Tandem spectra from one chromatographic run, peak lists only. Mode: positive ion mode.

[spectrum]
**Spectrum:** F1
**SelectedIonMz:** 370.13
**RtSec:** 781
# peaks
163.1474=137
197.8660=164
257.3217=106
266.9808=290
326.3493=136
328.2016=132
347.4171=111
352.3392=999
353.3538=195
361.4242=142

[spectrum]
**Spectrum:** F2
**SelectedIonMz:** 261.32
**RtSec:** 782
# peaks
84.9857=269
112.9205=457
147.1353=857
201.1229=206
203.1021=174
205.0776=185
214.9986=164
225.2618=160
233.2483=201
243.2169=999

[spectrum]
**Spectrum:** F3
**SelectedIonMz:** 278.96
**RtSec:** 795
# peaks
144.0359=78
145.1569=66
149.0992=420
204.8521=999
223.0363=65
229.0764=72
233.2780=113
247.0658=103
251.0642=141
261.1205=242

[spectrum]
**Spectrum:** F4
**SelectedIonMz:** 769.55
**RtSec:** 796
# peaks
638.5498=423
683.5590=403
685.6939=486
702.9723=968
711.3746=477
730.2196=793
736.5587=397
751.1271=999
752.1526=479
752.9741=751

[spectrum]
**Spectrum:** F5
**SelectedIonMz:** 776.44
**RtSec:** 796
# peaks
660.7559=225
715.0770=214
727.5680=307
730.5331=466
740.7742=313
744.2281=262
748.2472=209
758.3719=999
759.6396=773
765.7770=310

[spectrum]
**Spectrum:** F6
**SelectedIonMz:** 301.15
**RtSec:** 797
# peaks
145.1043=86
165.0663=118
176.9075=94
186.8438=225
222.1755=86
255.1848=304
273.0907=270
283.2556=999
287.0712=76
291.8455=123

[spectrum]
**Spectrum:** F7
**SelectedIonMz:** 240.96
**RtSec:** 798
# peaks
97.1164=46
107.9968=53
170.8727=86
184.9590=110
187.2202=74
194.9633=111
205.2603=159
213.2622=68
223.1075=999
229.1821=112

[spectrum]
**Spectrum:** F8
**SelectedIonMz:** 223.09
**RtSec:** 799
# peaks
125.0537=74
135.0321=85
148.9226=103
150.8828=53
153.1618=104
163.0997=138
176.9440=999
187.1119=58
195.0216=84
205.1838=239

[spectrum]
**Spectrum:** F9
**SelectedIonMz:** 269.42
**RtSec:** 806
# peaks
80.9728=411
151.0388=463
195.1620=658
223.2840=194
226.0954=386
240.9829=440
252.2071=668
260.2969=548
261.2131=999
262.2321=536

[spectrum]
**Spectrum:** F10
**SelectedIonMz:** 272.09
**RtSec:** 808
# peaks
125.1599=107
178.1346=72
200.1442=308
216.2004=168
227.1382=281
227.9664=285
235.8559=192
244.2629=547
254.1154=999
256.1866=103

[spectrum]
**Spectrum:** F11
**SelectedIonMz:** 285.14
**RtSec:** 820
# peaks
176.9970=198
217.0405=67
229.0250=59
235.0797=129
243.2748=79
253.0878=242
256.8503=63
267.1778=592
270.2683=763
270.9749=999

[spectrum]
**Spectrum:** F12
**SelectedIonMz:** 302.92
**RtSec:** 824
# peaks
127.0800=440
176.9902=518
213.0647=999
215.2268=600
217.2081=512
227.1765=475
232.2114=518
256.7643=678
267.2291=659
275.0621=850

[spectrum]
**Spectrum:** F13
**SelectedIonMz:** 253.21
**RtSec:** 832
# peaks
94.9590=64
138.8417=44
161.0631=56
171.1542=48
195.0976=124
207.1215=138
217.1633=333
221.0667=49
225.0726=554
235.1676=999

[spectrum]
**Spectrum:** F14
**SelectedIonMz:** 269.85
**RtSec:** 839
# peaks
80.8887=107
105.0295=664
119.1123=84
147.1130=71
204.9617=42
214.0750=43
223.2601=56
237.1161=45
251.2699=999
254.8871=51

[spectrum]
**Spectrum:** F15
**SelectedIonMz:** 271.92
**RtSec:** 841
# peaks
189.1396=150
190.2199=125
201.1620=999
207.1833=97
211.1054=132
226.1540=305
254.2494=479
259.7189=177
263.2458=364
265.7950=130

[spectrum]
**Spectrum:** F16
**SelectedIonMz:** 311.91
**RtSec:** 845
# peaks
131.1080=163
252.2729=160
257.2557=213
261.1670=151
276.2424=280
279.2100=205
293.1060=592
294.2109=999
298.1375=126
302.8929=108

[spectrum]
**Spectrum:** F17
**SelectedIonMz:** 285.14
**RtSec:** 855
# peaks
177.0163=283
211.2509=129
227.0880=147
235.0859=198
243.2805=195
252.9530=370
257.0999=259
267.1157=844
270.1062=340
270.7899=999

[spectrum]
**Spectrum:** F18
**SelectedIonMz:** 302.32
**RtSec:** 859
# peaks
185.8099=121
200.1814=216
224.2367=366
256.0802=301
257.0772=166
266.2960=229
274.3437=193
279.7362=189
284.1534=999
287.6884=318

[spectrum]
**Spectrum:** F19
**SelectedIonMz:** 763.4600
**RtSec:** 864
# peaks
601.5231=57
619.4653=117
637.2798=195
655.4050=559
673.3772=855
691.2515=899
708.7408=72
709.3655=728
727.2405=787
745.2600=999

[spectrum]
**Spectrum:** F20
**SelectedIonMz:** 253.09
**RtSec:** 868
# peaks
141.0473=45
161.0338=43
168.9889=48
195.1541=216
197.2057=122
207.1698=86
211.1367=52
217.0809=404
225.1247=476
235.1060=999

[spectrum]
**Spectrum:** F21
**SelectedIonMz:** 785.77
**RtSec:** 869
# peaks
655.5594=62
656.5825=27
673.5765=203
674.6497=72
723.6409=12
749.6754=97
750.6238=39
767.6340=999
768.7401=453

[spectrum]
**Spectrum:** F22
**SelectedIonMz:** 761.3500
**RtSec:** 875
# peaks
564.4619=116
582.2455=263
617.2969=121
635.4717=202
653.2300=490
671.2355=748
689.1938=678
707.2036=789
725.2719=876
743.3507=999

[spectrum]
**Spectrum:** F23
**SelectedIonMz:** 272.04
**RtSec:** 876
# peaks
99.9538=185
152.0737=196
158.0398=173
188.8920=297
198.0123=237
204.2276=199
209.1241=207
212.2531=281
216.0573=316
254.2721=999

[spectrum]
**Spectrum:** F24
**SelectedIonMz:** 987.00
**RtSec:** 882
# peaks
387.8073=82
514.3566=94
558.2644=104
799.1461=122
816.3972=999
817.2946=207
942.5164=107
951.4658=144
968.5892=105
969.4930=261

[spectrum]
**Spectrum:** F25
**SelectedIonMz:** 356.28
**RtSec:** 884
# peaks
115.9301=240
154.0256=18
159.9262=46
200.0971=453
223.0542=44
310.0925=15
321.2678=16
338.0805=999
346.6989=13
347.6641=12

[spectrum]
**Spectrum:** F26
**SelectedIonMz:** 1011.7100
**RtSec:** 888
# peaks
669.5148=166
670.5641=325
712.5381=207
767.5261=208
768.5744=569
839.5801=172
861.5790=228
879.4917=240
992.5719=999
993.6296=306

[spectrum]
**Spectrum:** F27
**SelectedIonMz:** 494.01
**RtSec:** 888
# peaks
259.2831=261
346.1405=337
421.7643=262
461.4867=999
465.3868=390
467.4682=372
475.1922=975
476.4223=277
484.7991=779
486.3324=465

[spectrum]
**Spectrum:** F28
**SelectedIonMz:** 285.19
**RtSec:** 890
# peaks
177.1389=110
201.1657=47
235.0894=146
239.2260=31
252.3168=46
252.9685=141
256.8557=28
267.0802=644
269.9224=135
270.8719=999

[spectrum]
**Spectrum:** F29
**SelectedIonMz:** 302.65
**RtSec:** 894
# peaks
146.8910=303
187.2290=213
200.0848=332
209.0301=301
229.2853=265
230.0277=434
266.0548=284
267.1409=489
284.1997=979
285.1885=999

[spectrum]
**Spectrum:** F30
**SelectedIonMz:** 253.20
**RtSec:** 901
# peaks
155.1698=172
156.0534=93
161.1376=76
178.9543=122
195.1626=152
207.2271=117
211.1214=65
217.2138=472
225.2142=712
235.2133=999

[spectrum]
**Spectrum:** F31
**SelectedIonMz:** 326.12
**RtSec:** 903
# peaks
189.1247=68
207.0831=51
233.1411=92
235.1682=165
252.2740=230
266.1850=48
270.1202=148
282.1531=63
294.3444=999
308.2530=156

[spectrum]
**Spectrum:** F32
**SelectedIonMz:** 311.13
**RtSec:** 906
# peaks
142.9412=999
174.8989=53
179.1764=45
231.2503=64
255.0449=65
275.2697=194
279.2133=61
293.2963=364
306.9427=91
308.0211=33

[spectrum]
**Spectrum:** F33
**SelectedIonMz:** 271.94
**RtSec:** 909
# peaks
78.9344=411
139.0218=999
173.1260=755
175.1421=365
198.9467=416
212.0362=497
216.2621=381
226.9154=617
229.9584=515
264.0895=940

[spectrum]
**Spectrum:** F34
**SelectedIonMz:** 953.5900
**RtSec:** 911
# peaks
565.3785=82
651.4401=54
765.5393=231
766.6389=54
792.5179=118
793.5457=45
867.5358=999
868.6555=374
895.5924=575
896.6061=229

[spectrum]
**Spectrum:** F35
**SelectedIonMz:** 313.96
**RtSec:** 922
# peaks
92.0636=116
175.1234=67
196.2027=306
204.9022=153
205.9548=76
254.1268=195
276.2794=72
295.0788=384
296.2092=999
304.3167=100

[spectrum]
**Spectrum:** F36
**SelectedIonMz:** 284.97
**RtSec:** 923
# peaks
87.9087=390
102.1215=188
177.0260=350
187.0916=204
229.2757=208
235.2031=216
257.1544=329
267.2393=999
270.2975=303
270.9239=719

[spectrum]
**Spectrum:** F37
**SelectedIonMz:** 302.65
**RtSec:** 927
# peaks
163.1204=125
171.1054=126
173.1571=141
190.1158=152
207.1109=245
242.0465=129
244.2563=189
267.2026=236
284.1245=839
285.3071=999

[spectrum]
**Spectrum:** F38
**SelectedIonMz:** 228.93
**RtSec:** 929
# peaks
87.9763=260
104.9595=118
135.0003=109
150.9237=999
169.0855=106
173.1597=733
183.1456=92
186.8844=151
192.9611=109
211.2120=167

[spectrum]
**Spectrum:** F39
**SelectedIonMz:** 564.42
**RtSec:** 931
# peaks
308.2554=23
324.1843=17
380.1768=165
474.3400=48
492.3417=136
493.3781=12
498.4168=19
528.2944=55
546.2988=999
547.3090=94

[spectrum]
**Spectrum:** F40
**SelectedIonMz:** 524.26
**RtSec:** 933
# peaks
167.2067=77
197.9835=130
223.2035=381
292.0209=725
302.2469=514
312.0913=129
319.9698=999
433.9598=813
452.3770=317
506.2186=976

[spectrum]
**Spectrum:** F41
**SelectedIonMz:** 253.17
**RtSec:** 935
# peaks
161.1317=69
193.2252=67
195.0968=73
197.1523=89
207.2263=46
211.1601=56
217.0862=356
225.1229=599
228.7550=77
235.0611=999

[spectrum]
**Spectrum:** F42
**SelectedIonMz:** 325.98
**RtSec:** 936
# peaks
207.2071=71
217.1211=100
225.1800=69
235.2925=78
252.2049=163
270.8302=59
280.3494=43
284.3052=54
294.2303=951
308.1555=999

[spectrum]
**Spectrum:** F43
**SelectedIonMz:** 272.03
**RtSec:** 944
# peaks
87.9667=197
103.8992=158
204.0986=188
216.2464=166
226.2204=679
241.2592=916
251.2914=348
255.0244=950
255.7850=307
257.2516=999

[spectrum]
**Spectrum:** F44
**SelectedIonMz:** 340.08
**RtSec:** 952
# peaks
116.0420=58
152.9891=238
154.0305=69
171.0682=999
172.1350=127
229.9447=161
247.9504=69
294.3332=151
297.2661=78
322.2449=600

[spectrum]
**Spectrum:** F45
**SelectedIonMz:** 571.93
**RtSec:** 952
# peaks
485.5704=241
491.5571=498
500.2961=695
524.8942=366
529.3289=316
535.2126=323
536.1958=318
552.5005=264
553.5776=665
554.3661=999

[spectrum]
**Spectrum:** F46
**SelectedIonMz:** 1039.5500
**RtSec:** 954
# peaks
668.5157=154
765.5073=113
816.4402=112
853.7220=108
870.1133=111
904.5112=121
909.4906=177
1007.7496=415
1020.3715=818
1021.3336=999

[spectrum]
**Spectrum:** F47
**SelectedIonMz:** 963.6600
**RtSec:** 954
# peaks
593.4837=347
836.3834=470
862.5376=187
877.5267=553
878.5371=308
891.4611=220
935.5607=999
936.5763=519
945.5073=518
946.6230=256

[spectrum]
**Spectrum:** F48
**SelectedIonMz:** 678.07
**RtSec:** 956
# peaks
344.3542=364
515.6072=978
540.3920=520
606.4555=283
625.6536=430
642.7065=282
645.3254=309
659.2565=999
660.5231=583
661.6403=298

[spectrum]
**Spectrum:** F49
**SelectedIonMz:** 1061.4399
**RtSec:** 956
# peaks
719.8014=255
721.3585=999
864.3422=261
930.5906=240
945.3801=306
1001.6851=292
1016.5641=666
1042.2360=246
1043.5182=316
1044.6899=296

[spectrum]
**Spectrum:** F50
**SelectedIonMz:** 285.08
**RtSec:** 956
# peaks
88.0075=439
97.0047=315
104.9295=145
106.9857=308
187.0143=481
214.1931=264
239.1854=213
252.7697=240
267.1344=999
270.3390=261

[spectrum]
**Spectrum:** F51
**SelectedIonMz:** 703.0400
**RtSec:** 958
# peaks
344.2459=158
345.3436=167
362.2390=999
363.1836=858

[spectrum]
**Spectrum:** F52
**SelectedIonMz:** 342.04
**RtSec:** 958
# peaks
116.0472=71
200.9080=32
229.9665=25
268.9902=56
294.8464=43
299.9919=117
314.0493=30
322.2546=604
323.2790=999
326.9996=21

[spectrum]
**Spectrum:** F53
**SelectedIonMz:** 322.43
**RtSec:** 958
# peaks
109.0705=51
114.0064=132
115.9489=999
123.0706=64
133.0794=47
147.0426=60
179.1760=151
189.0724=239
207.0800=226
276.2075=163

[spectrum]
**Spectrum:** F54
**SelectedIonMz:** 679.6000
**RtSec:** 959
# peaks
328.2767=399
411.2017=417
519.5333=216
607.1420=166
620.5874=184
621.2714=421
644.0873=180
647.6700=352
648.3190=171
661.4094=999

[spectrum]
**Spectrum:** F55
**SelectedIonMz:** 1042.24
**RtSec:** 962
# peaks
533.1461=222
534.0820=192
684.1470=221
701.1377=999
702.3293=914
869.5548=209
870.7277=163
1009.5504=470
1023.3608=233
1024.3848=215

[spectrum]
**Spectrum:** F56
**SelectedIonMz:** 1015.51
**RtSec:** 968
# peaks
570.2749=120
767.7517=125
825.7214=138
826.5118=151
895.6877=113
896.9698=135
927.9143=184
956.4404=334
982.4614=999
996.8147=137

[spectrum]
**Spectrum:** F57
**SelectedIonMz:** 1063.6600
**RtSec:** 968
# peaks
555.0875=330
556.0303=570
723.2062=999
865.4810=261
939.6772=316
1016.2698=703
1040.3561=513
1043.8730=236
1045.4662=657
1046.4905=271

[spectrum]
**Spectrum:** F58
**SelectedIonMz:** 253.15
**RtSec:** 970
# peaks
95.0065=71
108.9905=50
147.0988=73
156.1043=999
161.1311=79
179.1941=56
194.9508=157
197.1926=95
225.2242=475
235.2306=880

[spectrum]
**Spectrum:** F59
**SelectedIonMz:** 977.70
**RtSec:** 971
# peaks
808.5115=338
824.5742=385
846.5392=405
850.4871=379
891.4799=748
892.5315=502
949.5531=919
950.5770=433
959.5511=999
960.6559=488

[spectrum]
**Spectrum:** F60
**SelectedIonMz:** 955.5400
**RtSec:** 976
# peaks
580.4144=512
592.3658=297
666.4531=347
667.4135=299
775.4513=619
814.3070=939
868.6058=776
869.6058=406
896.5049=487
937.6365=999

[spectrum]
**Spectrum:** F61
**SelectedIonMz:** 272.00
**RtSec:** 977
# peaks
92.8784=204
103.9871=276
193.2356=155
202.1830=114
219.0166=77
226.2872=224
230.2407=253
239.9908=123
254.0563=999
257.2686=339

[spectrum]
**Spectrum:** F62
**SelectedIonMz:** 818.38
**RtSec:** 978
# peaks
255.1216=29
339.9396=83
453.1430=344
565.8007=118
566.4226=999
727.5348=33
744.1912=26
746.4934=24
799.2214=24
800.0881=37

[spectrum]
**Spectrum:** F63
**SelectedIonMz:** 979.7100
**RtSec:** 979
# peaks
809.6725=273
825.5997=296
847.6323=265
851.5886=250
892.6208=539
893.6007=407
950.5775=835
951.6261=333
960.5438=999
961.6071=436

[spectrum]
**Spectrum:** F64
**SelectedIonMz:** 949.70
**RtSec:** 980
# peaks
526.3662=322
579.3940=154
593.4504=999
594.4491=226
602.4247=209
661.4336=204
679.4768=710
680.4882=192
822.4930=378
931.5051=179

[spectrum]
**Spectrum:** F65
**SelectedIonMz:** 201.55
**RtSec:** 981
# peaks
105.0442=260
108.0467=322
142.0955=235
145.0728=653
157.0632=242
158.9663=391
173.1588=267
184.2240=304
198.0333=999
198.8783=165

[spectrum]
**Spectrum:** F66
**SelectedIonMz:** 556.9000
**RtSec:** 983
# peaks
301.3191=267
345.0963=308
384.3613=252
395.2273=547
469.1037=262
511.3339=339
521.4123=559
524.5674=356
538.2402=999
539.3213=590

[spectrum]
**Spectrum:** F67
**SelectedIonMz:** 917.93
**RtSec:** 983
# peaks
361.3339=287
564.3612=876
565.5613=999
582.3470=832
583.2814=972
725.4142=220
726.4600=595
743.2455=336
744.3674=784
900.3448=259

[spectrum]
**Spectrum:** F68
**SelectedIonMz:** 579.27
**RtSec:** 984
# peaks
231.0473=11
248.9843=41
341.1133=119
353.2560=999
481.4751=17
560.5508=51
561.1833=482

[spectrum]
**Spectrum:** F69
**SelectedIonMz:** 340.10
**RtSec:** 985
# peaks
116.0272=31
130.1476=112
142.9435=63
200.0673=108
215.9566=46
280.2208=54
293.0536=44
321.3529=109
322.2239=999
330.9307=44

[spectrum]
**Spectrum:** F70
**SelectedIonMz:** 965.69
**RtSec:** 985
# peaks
527.4520=272
593.4285=648
594.4688=999
617.4631=254
679.5842=339
680.5157=889
794.5973=264
811.6118=252
936.5374=241
946.5289=341

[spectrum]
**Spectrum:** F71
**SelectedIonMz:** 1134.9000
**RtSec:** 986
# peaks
675.5576=277
808.4164=335
813.5389=251
823.3490=267
837.1338=326
864.2765=490
990.3171=322
991.7694=460
998.1919=385
1115.9889=999

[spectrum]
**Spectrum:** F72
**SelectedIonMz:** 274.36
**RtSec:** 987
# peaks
82.9529=740
84.9733=999
97.0668=294
98.8853=149
207.1392=67
217.1436=71
239.2057=85
242.0521=74
265.2545=78
269.1400=144

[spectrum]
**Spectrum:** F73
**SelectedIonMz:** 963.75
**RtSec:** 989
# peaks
526.4634=266
593.4099=999
594.5289=230
609.4276=242
616.4604=268
679.4875=755
680.6369=268
793.5057=178
810.5370=177
820.5026=208

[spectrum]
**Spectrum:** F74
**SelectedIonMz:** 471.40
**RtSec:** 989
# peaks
186.0488=484
269.8057=390
282.1152=557
319.2689=266
325.1494=232
362.3505=490
363.2578=257
400.3424=269
423.5130=233
453.3866=999

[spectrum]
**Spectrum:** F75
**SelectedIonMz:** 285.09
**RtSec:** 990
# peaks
87.9566=74
102.0743=35
121.0262=60
177.0161=141
235.1126=176
240.2755=104
252.9730=236
266.9814=755
269.9427=126
270.7229=999

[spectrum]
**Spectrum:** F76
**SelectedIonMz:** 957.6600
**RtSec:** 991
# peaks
579.2292=201
653.3673=124
654.3380=288
655.4061=208
801.4155=102
816.4009=103
928.3383=143
929.4642=160
938.4658=447
939.5885=999

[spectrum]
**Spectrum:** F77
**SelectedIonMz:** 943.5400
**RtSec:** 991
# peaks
654.3297=240
786.3599=179
816.1469=302
829.4001=164
844.5502=164
857.4938=202
914.7533=385
915.5048=546
924.7629=893
925.6508=999

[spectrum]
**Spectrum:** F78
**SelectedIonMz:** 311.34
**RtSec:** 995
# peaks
177.0941=70
189.1228=72
226.7601=47
228.9410=114
265.1531=118
269.0887=53
272.8765=77
275.2639=189
288.0965=54
293.3427=999

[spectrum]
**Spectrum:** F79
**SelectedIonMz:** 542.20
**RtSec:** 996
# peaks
184.0677=79
299.3450=85
302.2716=184
323.2603=32
386.2101=126
400.0073=41
410.2836=83
506.2797=158
524.2754=999
532.4836=32

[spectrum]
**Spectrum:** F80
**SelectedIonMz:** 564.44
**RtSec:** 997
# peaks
308.1579=128
324.1470=39
378.2775=31
380.1600=510
381.2932=61
474.3502=21
492.3715=999
493.3304=187
546.2448=128
547.2869=22

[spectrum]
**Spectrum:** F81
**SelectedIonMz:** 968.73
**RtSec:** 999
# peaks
580.3921=85
666.5446=57
684.5593=47
780.5100=209
781.6191=47
807.5029=108
882.5287=999
883.6161=208
910.4794=570
911.5566=141

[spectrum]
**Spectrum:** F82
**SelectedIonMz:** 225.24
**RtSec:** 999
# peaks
81.0053=217
95.0024=712
109.0678=417
127.1231=215
151.0431=293
154.9904=290
168.8816=659
179.1376=247
189.1446=416
206.9702=999

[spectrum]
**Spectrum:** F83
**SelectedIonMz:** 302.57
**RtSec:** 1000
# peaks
131.9151=297
144.9148=999
171.1526=302
173.0945=349
200.1487=295
201.2195=323
207.1701=328
231.0976=647
266.3226=893
285.2340=721

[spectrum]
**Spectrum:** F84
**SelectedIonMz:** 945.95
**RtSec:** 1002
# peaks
717.6041=300
803.7280=271
809.3988=203
829.6981=200
832.6802=189
859.5004=634
873.4941=199
917.6549=414
925.7345=193
927.5326=999

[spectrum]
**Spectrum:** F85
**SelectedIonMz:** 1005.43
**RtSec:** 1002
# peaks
708.4546=602
852.6146=334
873.4122=194
874.5319=195
878.4553=180
919.4879=999
920.5693=227
935.5524=167
977.6320=322
987.5800=255

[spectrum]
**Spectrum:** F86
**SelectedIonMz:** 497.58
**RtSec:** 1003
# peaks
244.1345=161
376.2980=200
431.7701=553
433.9474=323
438.1471=116
438.8219=310
439.4768=111
483.5354=295
488.3064=999
489.0020=628

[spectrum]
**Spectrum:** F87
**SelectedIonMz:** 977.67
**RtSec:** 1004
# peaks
838.6858=242
850.5814=401
860.6095=285
876.5437=303
905.5463=596
906.5481=262
949.5947=999
950.5868=480
959.5690=583
960.6315=277

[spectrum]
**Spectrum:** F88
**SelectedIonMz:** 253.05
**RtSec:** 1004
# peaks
108.9683=78
119.1499=44
134.9752=44
137.1012=53
179.1838=47
194.9545=170
197.1024=47
207.0535=43
217.2136=302
235.1637=999

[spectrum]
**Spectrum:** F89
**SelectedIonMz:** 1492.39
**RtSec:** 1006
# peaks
792.1714=487
968.4130=250
975.5635=421
1152.9177=268
1227.6807=261
1242.3734=270
1249.4342=999
1349.6362=989
1462.6292=639
1469.7185=391

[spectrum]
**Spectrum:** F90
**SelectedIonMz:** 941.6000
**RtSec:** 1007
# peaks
505.3450=56
644.2457=66
771.3292=183
785.4995=78
810.6351=157
814.2798=153
828.4696=149
913.7257=54
923.0687=290
923.6843=999

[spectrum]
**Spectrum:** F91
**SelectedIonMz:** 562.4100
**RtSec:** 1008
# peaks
308.2081=168
324.1849=33
376.2212=34
380.1920=543
381.1796=73
472.3109=82
490.3209=999
491.3249=219
544.3324=404
545.4734=89

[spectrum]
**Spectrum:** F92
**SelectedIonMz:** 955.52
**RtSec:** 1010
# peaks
483.2402=46
578.2646=223
635.4701=59
653.3453=93
739.2883=57
814.4745=42
828.3763=117
842.3230=66
911.4807=110
937.5618=999

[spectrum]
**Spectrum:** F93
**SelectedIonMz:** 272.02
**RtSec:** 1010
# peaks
105.1458=999
130.0484=347
169.8521=314
184.1954=841
190.0084=403
202.1263=502
214.1645=563
216.1387=500
227.1846=798
244.1624=292

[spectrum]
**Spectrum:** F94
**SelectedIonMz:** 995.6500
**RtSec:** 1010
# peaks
618.4398=79
623.4501=300
639.3738=61
677.4963=106
709.5101=181
937.7703=68
963.6521=999
964.6041=451
965.5814=66
976.5217=81

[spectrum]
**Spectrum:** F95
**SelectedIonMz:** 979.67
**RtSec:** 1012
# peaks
839.6458=305
851.5917=400
861.5380=228
877.5656=418
892.5238=285
906.5594=639
907.6666=239
950.6110=999
951.6359=315
960.5413=666

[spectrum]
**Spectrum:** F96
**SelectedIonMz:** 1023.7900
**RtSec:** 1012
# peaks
623.4268=221
709.4551=154
823.5326=58
850.5820=78
893.5833=79
925.6047=220
926.6826=76
965.5670=58
991.5532=999
992.6127=369

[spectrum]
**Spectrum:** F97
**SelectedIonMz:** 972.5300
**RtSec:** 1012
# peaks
783.3746=184
801.3595=116
810.6075=106
840.4297=204
844.3972=132
858.3470=163
885.6458=141
913.6738=116
953.5057=999
954.5869=294

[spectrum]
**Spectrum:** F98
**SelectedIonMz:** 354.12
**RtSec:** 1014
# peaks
103.0041=317
175.0061=393
187.7765=105
244.1599=125
262.3251=166
282.9436=106
294.2777=165
322.9376=96
335.6638=156
336.3130=999

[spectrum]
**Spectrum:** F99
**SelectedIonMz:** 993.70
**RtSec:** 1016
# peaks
839.6007=536
861.5306=485
865.5022=334
905.9769=365
906.5929=829
907.6006=380
964.6423=999
965.6489=375
974.5458=730
975.5774=420

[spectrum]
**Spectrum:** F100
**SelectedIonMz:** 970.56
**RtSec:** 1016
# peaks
592.2849=154
649.5211=73
667.3776=113
842.3278=110
856.4175=98
883.5898=152
911.5925=116
925.4176=92
951.5466=999
952.6964=276

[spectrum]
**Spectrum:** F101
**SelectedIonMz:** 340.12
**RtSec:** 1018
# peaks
179.0032=90
255.0992=81
281.2021=79
283.1963=999
294.1687=122
304.3033=83
308.2014=309
312.0759=75
322.2595=174
330.9426=555

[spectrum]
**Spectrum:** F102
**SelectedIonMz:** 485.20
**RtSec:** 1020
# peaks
227.1812=41
334.3054=38
372.3750=64
388.1668=78
400.1940=70
404.7074=56
414.7437=999
458.4417=41
467.2480=45
476.5616=67

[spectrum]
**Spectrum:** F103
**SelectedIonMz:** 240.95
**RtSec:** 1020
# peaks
109.1148=138
159.0028=68
169.9986=69
177.1821=57
195.2374=253
198.2171=125
199.1237=160
204.8885=344
213.0993=161
223.1266=999

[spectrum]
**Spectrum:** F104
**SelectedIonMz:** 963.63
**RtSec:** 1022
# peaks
593.4964=403
663.4811=701
735.5204=603
836.4436=609
877.6018=653
878.5892=349
935.5507=999
936.6661=498
945.5659=796
946.5719=355

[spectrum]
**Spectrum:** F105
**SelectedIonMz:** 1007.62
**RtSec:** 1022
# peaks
876.5790=36
920.5631=48
921.4639=79
945.6124=61
949.6765=34
977.6350=267
978.7162=46
979.6338=40
989.5769=999
990.6027=441

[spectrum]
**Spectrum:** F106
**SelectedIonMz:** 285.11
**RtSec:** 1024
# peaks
87.9839=144
101.9278=67
177.1158=88
228.9342=61
235.2274=222
252.9918=268
257.1768=78
267.1028=718
270.0995=196
270.8211=999

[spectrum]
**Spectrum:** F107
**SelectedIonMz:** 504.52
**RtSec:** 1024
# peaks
373.3681=86
383.4568=275
390.1485=89
396.1812=127
428.0090=109
438.7078=800
447.4023=99
469.3395=111
490.3003=104
495.5652=999

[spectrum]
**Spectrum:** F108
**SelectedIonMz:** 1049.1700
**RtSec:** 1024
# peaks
788.4834=141
808.6233=158
880.3434=200
950.6761=145
980.3442=149
991.4812=999
1010.2549=635
1013.3132=278
1016.8363=151
1031.5792=331

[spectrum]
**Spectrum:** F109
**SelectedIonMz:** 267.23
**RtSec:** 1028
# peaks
120.9412=41
125.0892=23
146.8873=27
177.0579=105
185.1325=28
193.1648=22
197.1228=73
217.1013=175
235.1069=999
249.0232=129

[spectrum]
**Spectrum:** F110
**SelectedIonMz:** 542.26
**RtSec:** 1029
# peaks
299.2781=547
300.2955=320
302.1843=197
380.1680=145
411.3481=419
414.4160=265
506.3228=375
523.7062=383
524.3983=999
525.6277=137

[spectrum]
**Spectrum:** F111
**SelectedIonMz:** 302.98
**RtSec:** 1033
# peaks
116.9082=401
135.1006=999
147.1586=162
159.0084=178
285.2983=63
286.7330=501

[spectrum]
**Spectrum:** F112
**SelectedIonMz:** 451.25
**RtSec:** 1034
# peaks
320.3499=999
324.3513=184
338.3904=599
415.4816=257
420.3036=323
423.3718=255
424.1249=284
432.8458=552
434.5060=221
442.6577=586

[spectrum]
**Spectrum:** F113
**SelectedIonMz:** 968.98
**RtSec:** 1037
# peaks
281.2749=144
497.1983=225
592.2446=193
649.5792=310
667.3311=375
799.2263=89
838.5802=205
856.4517=165
925.3280=134
951.6827=999

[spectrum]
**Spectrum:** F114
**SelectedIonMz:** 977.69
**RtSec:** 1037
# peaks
596.4408=353
607.4111=950
663.4094=818
664.5066=287
749.5105=999
750.6311=343
850.4615=884
891.6395=468
949.5652=557
959.5118=804

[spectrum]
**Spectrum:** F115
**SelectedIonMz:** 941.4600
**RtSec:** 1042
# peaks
281.1472=374
496.6981=161
497.3560=568
540.1450=174
541.2516=208
649.0470=144
649.6957=446
667.2079=999
814.2471=136
923.4722=340

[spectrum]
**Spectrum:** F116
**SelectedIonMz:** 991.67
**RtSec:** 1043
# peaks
749.5425=320
838.5330=599
860.5234=495
864.5490=365
905.5358=999
906.5724=465
921.5844=349
963.5397=795
964.5947=545
973.5631=701

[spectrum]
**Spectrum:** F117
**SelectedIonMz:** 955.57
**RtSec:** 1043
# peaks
320.1343=387
322.1536=423
482.4091=504
483.4824=371
787.4330=335
788.5216=444
840.6561=357
841.4667=999
936.5801=420
937.5537=361

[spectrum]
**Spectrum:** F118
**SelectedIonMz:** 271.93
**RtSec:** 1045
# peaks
100.0682=480
131.1093=33
149.1588=44
169.0318=48
184.2377=80
189.9385=103
202.0428=259
230.1869=25
254.1972=999
256.0222=45

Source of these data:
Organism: Okeania plumata
Acquired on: LTQ Advantage Max spectrometer
Material: cyanobacteria
Method: LTQ Advantage Max
Project: Cyanobacteria, Okeania plumata
